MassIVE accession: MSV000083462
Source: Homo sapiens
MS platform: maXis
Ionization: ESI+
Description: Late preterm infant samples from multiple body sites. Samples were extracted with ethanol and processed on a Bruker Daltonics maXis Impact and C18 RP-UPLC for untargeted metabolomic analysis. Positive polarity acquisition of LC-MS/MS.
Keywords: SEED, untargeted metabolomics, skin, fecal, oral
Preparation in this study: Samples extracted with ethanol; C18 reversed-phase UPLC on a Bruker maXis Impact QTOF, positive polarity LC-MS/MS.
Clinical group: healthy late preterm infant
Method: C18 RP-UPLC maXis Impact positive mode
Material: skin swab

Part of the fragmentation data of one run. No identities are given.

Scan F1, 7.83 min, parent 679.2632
• [337.1111, 52]
• [338.1165, 7]
• [365.1426, 100]
• [366.1462, 19]
• [677.4962, 56]

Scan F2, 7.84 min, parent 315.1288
• [105.0363, 33]
• [106.0395, 4]
• [149.0628, 100]
• [150.0664, 10]

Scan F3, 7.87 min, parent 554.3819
• [551.3737, 5]
• [551.8776, 3]
• [552.3687, 2]
• [554.3827, 100]

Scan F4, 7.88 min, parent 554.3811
• [133.0896, 2]
• [337.1107, 3]
• [551.3637, 3]
• [551.8674, 2]
• [552.3875, 2]
• [554.3824, 100]

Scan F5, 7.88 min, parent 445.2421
• [177.0305, 2]
• [179.0723, 2]
• [259.0367, 4]
• [315.1010, 6]
• [333.1130, 3]
• [389.1759, 10]
• [390.1765, 2]
• [407.3427, 3]
• [443.3428, 100]
• [445.2426, 13]

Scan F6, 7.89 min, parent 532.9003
• [87.0469, 4]
• [117.0909, 5]
• [175.1371, 6]
• [337.1092, 4]
• [530.3671, 4]
• [531.3954, 100]

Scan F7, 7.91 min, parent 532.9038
• [117.0953, 8]
• [157.1251, 6]
• [530.3657, 6]
• [531.3963, 100]

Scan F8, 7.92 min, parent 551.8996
• [117.0904, 12]
• [549.3832, 100]
• [550.3945, 57]

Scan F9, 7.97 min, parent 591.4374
• [411.3699, 100]
• [412.3738, 36]
• [413.3778, 6]
• [429.3843, 4]
• [589.4391, 56]
• [591.4453, 3]

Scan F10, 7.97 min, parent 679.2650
• [337.1118, 51]
• [338.1141, 11]
• [365.1428, 100]
• [366.1475, 28]
• [367.1484, 4]
• [677.4952, 92]

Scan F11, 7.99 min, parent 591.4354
• [393.3591, 2]
• [411.3685, 100]
• [412.3744, 29]
• [413.3752, 5]
• [429.3854, 3]
• [589.3316, 3]
• [589.4385, 80]

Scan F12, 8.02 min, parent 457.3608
• [121.1041, 3]
• [135.1183, 4]
• [189.1339, 4]
• [189.1720, 4]
• [193.1627, 4]
• [421.3565, 24]
• [422.3589, 8]
• [423.3573, 4]
• [437.3506, 10]
• [439.3628, 8]
• [440.3641, 6]
• [455.3031, 3]
• [455.3609, 56]
• [457.3576, 100]

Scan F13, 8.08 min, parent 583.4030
• [89.0618, 2]
• [558.0297, 3]
• [580.3650, 2]
• [580.4005, 3]
• [581.3132, 2]
• [581.4178, 2]
• [583.4036, 100]

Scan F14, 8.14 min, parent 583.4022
• [117.0906, 1]
• [177.1175, 1]
• [267.1702, 1]
• [337.1094, 2]
• [558.0360, 1]
• [580.3967, 2]
• [581.3132, 2]
• [581.3658, 1]
• [583.4033, 100]

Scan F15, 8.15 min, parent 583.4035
• [117.0918, 1]
• [267.1596, 1]
• [337.1108, 1]
• [447.3063, 1]
• [558.0299, 2]
• [580.3631, 1]
• [581.3972, 2]
• [583.4037, 100]

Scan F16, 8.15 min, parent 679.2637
• [337.1114, 46]
• [338.1160, 8]
• [365.1428, 100]
• [366.1470, 24]
• [367.1490, 3]
• [677.4929, 4]

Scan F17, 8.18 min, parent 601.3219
• [177.0327, 3]
• [179.0716, 9]
• [259.0382, 13]
• [315.1026, 32]
• [316.1086, 3]
• [443.1898, 3]
• [471.1830, 9]
• [499.2522, 9]
• [501.2675, 4]
• [527.2475, 13]
• [528.2486, 5]
• [545.2600, 13]
• [546.2605, 4]
• [601.3216, 100]

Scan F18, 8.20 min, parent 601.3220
• [179.0707, 13]
• [259.0388, 14]
• [315.1028, 39]
• [316.1064, 6]
• [443.1908, 4]
• [471.1837, 11]
• [499.2523, 12]
• [500.2564, 4]
• [501.2663, 5]
• [527.2476, 16]
• [528.2507, 5]
• [545.2583, 16]
• [546.2609, 4]
• [601.3219, 100]

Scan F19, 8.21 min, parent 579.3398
• [152.9964, 6]
• [162.9817, 7]
• [180.9931, 43]
• [199.0037, 9]
• [216.9938, 8]
• [219.0087, 8]
• [235.0044, 33]
• [237.0566, 9]
• [244.9886, 20]
• [262.9994, 100]
• [264.0027, 8]
• [319.0630, 13]
• [393.1391, 7]
• [449.2023, 7]

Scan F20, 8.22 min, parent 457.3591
• [127.0415, 13]
• [149.0608, 3]
• [153.0177, 7]
• [171.0240, 3]
• [199.0262, 15]
• [217.0362, 8]
• [421.3551, 3]
• [457.3580, 100]

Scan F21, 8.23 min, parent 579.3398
• [152.9977, 7]
• [162.9815, 7]
• [180.9928, 47]
• [199.0039, 9]
• [216.9933, 7]
• [219.0079, 8]
• [235.0044, 36]
• [237.0566, 8]
• [244.9891, 20]
• [262.9998, 100]
• [264.0036, 10]
• [319.0634, 13]
• [393.1385, 5]
• [449.2012, 6]

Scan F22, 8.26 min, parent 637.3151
• [147.1192, 6]
• [239.0518, 5]
• [337.0301, 25]
• [337.1102, 3]
• [338.0307, 3]
• [393.0939, 37]
• [394.0968, 6]
• [469.1242, 6]
• [525.1880, 33]
• [526.1932, 9]
• [581.2539, 100]
• [582.2556, 33]
• [583.2508, 5]
• [637.3169, 38]

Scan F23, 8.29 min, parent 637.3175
• [147.1188, 8]
• [239.0507, 4]
• [325.2056, 4]
• [337.0310, 30]
• [338.0350, 3]
• [393.0938, 39]
• [394.0982, 5]
• [469.1261, 7]
• [525.1890, 32]
• [526.1931, 9]
• [581.2529, 100]
• [582.2540, 31]
• [583.2590, 7]
• [637.3160, 37]

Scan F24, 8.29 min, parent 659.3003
• [337.1056, 4]
• [601.3231, 3]
• [656.4331, 3]
• [657.4589, 12]
• [659.2996, 100]

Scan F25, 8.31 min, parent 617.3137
• [259.0382, 11]
• [269.1402, 20]
• [315.1010, 23]
• [331.9566, 12]
• [393.9789, 20]
• [413.9840, 12]
• [415.9742, 14]
• [455.9938, 17]
• [476.0016, 26]
• [477.9959, 38]
• [540.0152, 100]
• [558.0302, 32]
• [561.2571, 10]
• [617.3157, 89]

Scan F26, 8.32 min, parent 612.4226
• [189.0418, 2]
• [227.0983, 2]
• [269.1398, 2]
• [315.1024, 4]
• [331.0934, 1]
• [515.2484, 2]
• [543.2460, 2]
• [561.2459, 3]
• [609.4163, 2]
• [612.4235, 100]

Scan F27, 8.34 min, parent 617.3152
• [259.0386, 11]
• [269.1404, 29]
• [315.1017, 26]
• [393.9778, 17]
• [413.9828, 16]
• [415.9774, 14]
• [455.9936, 27]
• [476.0009, 29]
• [477.9977, 42]
• [540.0162, 100]
• [558.0275, 40]
• [561.2525, 15]
• [613.9277, 12]
• [617.3175, 94]

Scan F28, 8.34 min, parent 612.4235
• [157.1090, 1]
• [259.0409, 1]
• [269.1413, 3]
• [275.0339, 2]
• [315.1125, 2]
• [331.0965, 1]
• [389.1833, 2]
• [417.2447, 1]
• [487.1725, 1]
• [543.2291, 1]
• [609.3412, 3]
• [609.4078, 1]
• [610.3328, 1]
• [612.4237, 100]

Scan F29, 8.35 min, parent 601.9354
• [117.0928, 18]
• [179.0710, 31]
• [259.0375, 43]
• [315.1008, 100]
• [316.1059, 12]
• [365.1381, 14]
• [389.2583, 14]
• [471.1830, 37]
• [499.2514, 28]
• [501.2620, 13]
• [527.2473, 44]
• [528.2516, 13]
• [545.2581, 49]
• [546.2617, 11]

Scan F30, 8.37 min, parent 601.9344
• [175.1382, 15]
• [179.0687, 31]
• [259.0388, 47]
• [315.1021, 100]
• [365.1478, 21]
• [389.2600, 19]
• [447.3036, 17]
• [471.1788, 30]
• [499.2542, 34]
• [505.3456, 23]
• [527.2468, 38]
• [545.2597, 42]
• [546.2625, 18]
• [563.3843, 14]
